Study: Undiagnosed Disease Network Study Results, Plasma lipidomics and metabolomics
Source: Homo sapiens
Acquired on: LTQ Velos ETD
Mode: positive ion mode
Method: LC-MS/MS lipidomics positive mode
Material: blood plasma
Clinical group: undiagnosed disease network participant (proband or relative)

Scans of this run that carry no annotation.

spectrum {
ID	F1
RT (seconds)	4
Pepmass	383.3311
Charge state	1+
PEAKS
[149.1768,7]
[157.0227,10]
[159.0224,12]
[163.2096,19]
[175.0591,6]
[229.1675,12]
[239.1050,6]
[243.1700,6]
[247.2970,14]
[253.2072,9]
[271.2021,10]
[285.0834,8]
[295.1250,9]
[299.0233,15]
[323.1786,18]
[324.1365,10]
[325.2160,7]
[337.3548,7]
[355.3610,12]
[365.3233,100]
[366.3309,17]
[383.3291,95]
}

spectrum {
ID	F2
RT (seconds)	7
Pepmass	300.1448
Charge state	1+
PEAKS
[106.0748,4]
[128.9493,3]
[152.0063,9]
[180.1904,4]
[182.1972,11]
[197.0255,12]
[202.0245,4]
[204.8621,19]
[214.8933,10]
[217.1988,13]
[227.2658,4]
[239.9562,14]
[241.0665,33]
[244.0663,8]
[254.2684,3]
[256.0055,7]
[262.1770,6]
[264.2590,15]
[282.2493,40]
[283.1763,100]
}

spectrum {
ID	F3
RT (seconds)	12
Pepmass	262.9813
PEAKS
[105.0649,35]
[129.0700,8]
[132.0972,100]
[165.0957,9]
[180.9520,9]
[181.7827,4]
[190.9202,5]
[202.1121,5]
[207.0903,3]
[221.9860,4]
[245.2581,60]
}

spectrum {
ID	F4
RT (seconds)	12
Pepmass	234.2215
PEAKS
[128.9535,25]
[234.2216,100]
}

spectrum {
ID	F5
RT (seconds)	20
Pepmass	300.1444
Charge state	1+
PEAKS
[126.1615,9]
[130.1108,4]
[142.0826,4]
[198.2469,12]
[215.1457,8]
[216.0305,4]
[226.1949,6]
[241.0942,14]
[242.1011,8]
[243.0834,6]
[256.0530,17]
[258.3228,25]
[259.0232,14]
[262.2361,6]
[264.2902,24]
[282.2056,74]
[283.2707,100]
[293.1735,3]
}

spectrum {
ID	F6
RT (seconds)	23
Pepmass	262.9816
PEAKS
[105.0317,24]
[129.0108,9]
[132.1435,100]
[165.1995,17]
[178.0932,6]
[181.0262,8]
[189.1841,3]
[202.9269,11]
[203.9819,6]
[221.2128,4]
[245.1881,94]
[246.1834,4]
[246.9872,3]
}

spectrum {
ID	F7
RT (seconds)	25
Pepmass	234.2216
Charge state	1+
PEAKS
[128.9535,25]
[234.2217,100]
}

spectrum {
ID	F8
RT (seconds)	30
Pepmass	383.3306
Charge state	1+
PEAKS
[81.1133,6]
[145.1642,12]
[157.1485,15]
[171.1879,9]
[197.1786,9]
[213.1847,5]
[243.1402,13]
[247.2951,16]
[253.2577,10]
[271.1789,16]
[275.3382,7]
[285.3176,8]
[298.0440,6]
[299.0940,11]
[301.2302,9]
[309.2164,10]
[323.0591,15]
[324.0632,8]
[325.2145,8]
[340.9915,6]
[365.2887,100]
[366.2881,10]
}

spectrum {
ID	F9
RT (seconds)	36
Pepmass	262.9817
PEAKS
[105.1037,15]
[129.0515,10]
[132.0812,100]
[132.9648,10]
[146.1612,7]
[165.0590,4]
[181.0699,10]
[205.0968,5]
[217.2530,12]
[245.1906,44]
[246.0219,3]
}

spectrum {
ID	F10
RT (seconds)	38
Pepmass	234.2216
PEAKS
[128.9535,25]
[234.2216,100]
}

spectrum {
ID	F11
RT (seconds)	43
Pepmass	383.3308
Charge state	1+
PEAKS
[133.1263,4]
[145.1790,8]
[156.9161,8]
[163.1674,10]
[165.1943,10]
[183.2362,6]
[211.2610,6]
[225.2585,5]
[247.2445,17]
[257.2793,6]
[267.3324,7]
[269.1438,5]
[285.1305,6]
[297.9300,6]
[299.2097,15]
[301.2070,10]
[323.0512,16]
[324.2760,12]
[325.2568,11]
[341.3743,5]
[365.3485,100]
[366.3199,15]
}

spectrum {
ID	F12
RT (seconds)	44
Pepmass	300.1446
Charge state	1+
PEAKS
[143.9708,15]
[156.1454,6]
[156.9167,4]
[172.1288,4]
[186.1701,9]
[214.1529,17]
[222.2001,3]
[225.2309,5]
[230.0867,3]
[237.2193,5]
[240.1444,31]
[241.1093,12]
[242.0805,27]
[255.2219,10]
[256.0719,11]
[262.2860,4]
[264.1282,12]
[268.3270,12]
[282.2622,59]
[283.2022,100]
[300.1460,16]
}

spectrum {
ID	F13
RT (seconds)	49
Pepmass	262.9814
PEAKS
[104.9237,35]
[123.0495,4]
[132.0627,100]
[135.1796,5]
[143.1672,4]
[164.8666,10]
[174.0622,3]
[176.9934,4]
[180.9579,12]
[189.0988,12]
[203.1952,8]
[205.1426,11]
[207.1397,3]
[217.1783,4]
[221.0562,6]
[222.0706,5]
[235.2751,5]
[245.1718,68]
}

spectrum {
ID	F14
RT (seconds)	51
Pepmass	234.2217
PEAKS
[128.9535,26]
[234.2217,100]
}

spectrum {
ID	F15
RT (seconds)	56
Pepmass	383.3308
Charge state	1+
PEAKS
[117.1571,5]
[118.8394,5]
[135.1029,7]
[149.0832,7]
[157.0693,13]
[173.1762,7]
[175.1776,6]
[191.2208,6]
[203.1915,5]
[229.1916,9]
[239.2986,4]
[255.2726,5]
[283.3214,6]
[299.0055,5]
[300.9944,12]
[323.1564,21]
[325.1711,14]
[337.3464,5]
[341.3058,5]
[347.0893,6]
[365.2818,100]
[366.2899,17]
}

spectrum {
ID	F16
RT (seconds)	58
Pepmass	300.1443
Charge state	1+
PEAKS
[86.0802,5]
[157.0697,4]
[164.1432,4]
[172.1801,13]
[186.0948,4]
[198.2302,11]
[199.0705,5]
[215.0833,6]
[226.2776,10]
[228.9781,4]
[241.0511,11]
[242.1501,25]
[246.2216,5]
[254.0954,12]
[254.9462,13]
[256.1948,9]
[258.1720,10]
[258.9707,9]
[264.3126,4]
[280.2397,5]
[282.1999,98]
[283.2427,100]
}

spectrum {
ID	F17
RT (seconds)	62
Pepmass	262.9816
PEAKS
[105.0244,24]
[128.9842,4]
[132.1166,100]
[135.0788,5]
[151.1668,3]
[164.9757,11]
[181.1725,4]
[201.9979,4]
[219.1577,4]
[220.0953,5]
[221.8921,4]
[244.1409,4]
[245.2166,43]
}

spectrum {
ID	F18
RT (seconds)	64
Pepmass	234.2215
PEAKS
[128.9535,26]
[234.2217,100]
}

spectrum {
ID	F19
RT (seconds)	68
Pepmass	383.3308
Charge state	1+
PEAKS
[81.1068,9]
[107.0892,4]
[121.1606,4]
[133.0962,5]
[135.1332,4]
[145.1804,4]
[157.1397,12]
[159.1338,5]
[160.9759,5]
[163.1801,13]
[171.2215,4]
[185.1680,4]
[253.2018,8]
[259.2628,4]
[271.1768,6]
[285.1953,12]
[295.2676,7]
[300.9891,7]
[322.9723,13]
[325.2662,15]
[339.2249,4]
[365.3630,100]
}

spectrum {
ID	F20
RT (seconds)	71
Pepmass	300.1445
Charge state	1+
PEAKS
[119.1127,6]
[129.0867,9]
[199.2249,9]
[200.1429,12]
[215.0290,5]
[218.9808,4]
[240.2030,25]
[240.9997,26]
[242.7796,5]
[245.2886,19]
[247.2053,8]
[255.0675,9]
[264.2831,23]
[283.2598,100]
}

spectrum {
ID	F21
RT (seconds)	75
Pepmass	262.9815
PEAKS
[95.0162,7]
[104.9696,29]
[129.0221,12]
[135.1092,4]
[140.1542,4]
[147.1070,4]
[149.1653,4]
[164.9998,28]
[171.1520,7]
[175.2140,8]
[181.0345,9]
[189.1349,5]
[202.9986,13]
[204.8900,5]
[207.2444,8]
[217.1964,6]
[219.1234,5]
[221.0742,19]
[221.9003,6]
[235.2730,16]
[245.2263,100]
[246.2670,10]
}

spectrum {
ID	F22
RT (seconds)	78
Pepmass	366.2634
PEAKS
[166.0568,5]
[170.1930,5]
[193.1581,12]
[205.2384,8]
[226.1703,9]
[260.9589,9]
[278.2302,5]
[279.1631,39]
[281.0253,9]
[282.1869,12]
[284.1447,7]
[284.8849,21]
[292.1049,9]
[305.9714,9]
[307.1426,17]
[308.1901,7]
[309.0305,9]
[322.3254,9]
[324.1887,15]
[331.3539,56]
[348.2699,38]
[349.3953,100]
}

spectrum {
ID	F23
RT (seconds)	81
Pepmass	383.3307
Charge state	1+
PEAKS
[95.0660,6]
[135.0761,7]
[143.1136,5]
[145.1003,5]
[157.1045,15]
[163.2135,6]
[175.1387,6]
[211.1954,9]
[239.1386,13]
[243.1079,5]
[245.1756,8]
[247.2141,17]
[253.0943,10]
[285.1192,7]
[298.9387,11]
[301.0074,17]
[323.0279,24]
[325.0663,9]
[338.9773,5]
[346.9222,5]
[365.1912,100]
[366.0037,12]
}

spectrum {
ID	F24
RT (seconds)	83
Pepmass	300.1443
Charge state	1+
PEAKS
[141.9882,4]
[160.1705,7]
[168.9976,10]
[187.0659,8]
[192.0713,4]
[196.8379,4]
[200.0003,8]
[213.0791,5]
[218.8562,4]
[229.0083,7]
[236.1938,5]
[238.1319,24]
[240.2036,8]
[241.0843,25]
[242.1411,12]
[243.0065,7]
[258.0526,11]
[264.0706,16]
[282.3104,85]
[283.1583,100]
}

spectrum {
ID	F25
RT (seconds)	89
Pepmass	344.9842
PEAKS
[104.9921,72]
[128.9536,30]
[180.9787,7]
[262.8980,29]
[262.9815,100]
[280.9083,17]
[318.8988,5]
}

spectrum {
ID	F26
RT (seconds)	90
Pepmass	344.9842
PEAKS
[203.0930,6]
[204.8596,4]
[213.0060,5]
[241.2412,3]
[260.1105,10]
[263.0233,100]
[269.1458,4]
[284.9998,4]
[286.1116,3]
[287.1571,21]
[303.2693,5]
[315.6776,4]
[327.2489,7]
[328.4035,6]
}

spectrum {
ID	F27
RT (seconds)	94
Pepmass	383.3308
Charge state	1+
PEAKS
[95.0859,10]
[131.0652,6]
[135.0563,6]
[145.1062,6]
[157.1327,12]
[163.0839,17]
[175.0743,7]
[189.0255,7]
[201.2337,8]
[239.1670,10]
[247.2587,18]
[253.2453,7]
[271.2736,7]
[277.2561,6]
[285.3001,8]
[302.0989,5]
[303.2850,6]
[323.1290,22]
[325.0699,16]
[355.3687,8]
[365.2848,100]
[366.3675,6]
}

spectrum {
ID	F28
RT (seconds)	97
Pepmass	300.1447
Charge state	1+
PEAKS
[70.0786,5]
[145.9254,4]
[161.1455,12]
[200.0905,20]
[202.2581,6]
[212.1724,5]
[218.8567,7]
[222.2018,5]
[226.9250,4]
[229.0131,14]
[240.1804,20]
[240.9115,14]
[242.8904,7]
[255.8185,5]
[257.2988,11]
[258.3137,23]
[259.1373,17]
[265.3037,18]
[282.2462,56]
[283.2290,100]
}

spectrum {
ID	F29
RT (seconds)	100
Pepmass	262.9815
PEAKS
[97.1261,4]
[105.0548,31]
[132.1075,100]
[163.2105,4]
[179.1705,4]
[181.1317,8]
[199.1780,3]
[205.0689,11]
}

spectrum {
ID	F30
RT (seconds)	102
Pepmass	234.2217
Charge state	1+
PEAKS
[128.9535,28]
[234.2217,100]
}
